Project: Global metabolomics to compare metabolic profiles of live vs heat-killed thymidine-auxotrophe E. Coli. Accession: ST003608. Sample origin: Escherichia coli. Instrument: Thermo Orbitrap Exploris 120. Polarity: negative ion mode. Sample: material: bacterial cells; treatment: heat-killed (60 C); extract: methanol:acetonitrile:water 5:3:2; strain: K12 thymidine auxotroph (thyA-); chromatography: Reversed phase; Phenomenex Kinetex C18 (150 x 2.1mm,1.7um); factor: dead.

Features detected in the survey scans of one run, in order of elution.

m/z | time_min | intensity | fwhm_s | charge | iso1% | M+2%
298.156 | 3.48 | 9.1e4 | 3 | - | - | -
592.337 | 3.48 | 7.6e4 | 4 | - | - | -
240.077 | 3.48 | 6.9e4 | 3 | - | - | -
604.354 | 3.48 | 6.7e4 | 2 | - | - | -
162.866 | 3.48 | 8.4e4 | 2 | - | - | -
731.605 | 3.48 | 6.5e4 | 2 | - | - | -
367.246 | 3.49 | 2.7e5 | 13 | - | - | -
525.357 | 3.49 | 8.0e4 | 7 | - | - | -
685.554 | 3.49 | 1.5e5 | 17 | - | - | -
369.268 | 3.50 | 4.9e5 | 6 | - | - | -
509.383 | 3.50 | 3.4e5 | 4 | - | - | -
367.358 | 3.50 | 1.6e5 | 6 | - | - | -
792.404 | 3.50 | 1.1e5 | 11 | - | - | -
419.169 | 3.50 | 1.0e5 | 3 | - | - | -
169.389 | 3.50 | 1.0e5 | 2 | - | - | -
425.071 | 3.50 | 9.5e4 | 1 | - | - | -
149.995 | 3.50 | 8.9e4 | 6 | - | - | -
656.458 | 3.50 | 5.6e5 | 51 | - | - | -
651.514 | 3.50 | 3.4e5 | 12 | - | - | -
437.305 | 3.50 | 3.3e5 | 25 | - | - | -
70.946 | 3.50 | 2.4e5 | 33 | - | - | -
447.244 | 3.50 | 1.3e5 | 9 | - | - | -
827.566 | 3.50 | 1.3e5 | 15 | - | - | -
561.356 | 3.50 | 1.3e5 | 10 | - | - | -
65.014 | 3.50 | 1.1e5 | 9 | - | - | -
677.598 | 3.50 | 8.0e4 | 1 | - | - | -
96.020 | 3.50 | 8.0e4 | 2 | - | - | -
551.363 | 3.50 | 7.0e4 | 2 | - | - | -
138.020 | 3.50 | 6.7e4 | 2 | - | - | -
669.298 | 3.50 | 6.3e4 | 2 | - | - | -
287.994 | 3.50 | 1.4e5 | 11 | - | - | -
565.245 | 3.50 | 1.0e5 | 5 | - | - | -
716.425 | 3.50 | 8.7e4 | 11 | - | - | -
468.290 | 3.50 | 8.0e4 | 2 | - | - | -
132.868 | 3.50 | 7.9e4 | 4 | - | - | -
403.335 | 3.51 | 1.7e5 | 2 | - | - | -
729.527 | 3.51 | 7.7e4 | 2 | - | - | -
748.622 | 3.51 | 6.2e4 | 4 | - | - | -
474.388 | 3.51 | 9.5e4 | 2 | - | - | -
239.094 | 3.51 | 8.2e4 | 2 | - | - | -
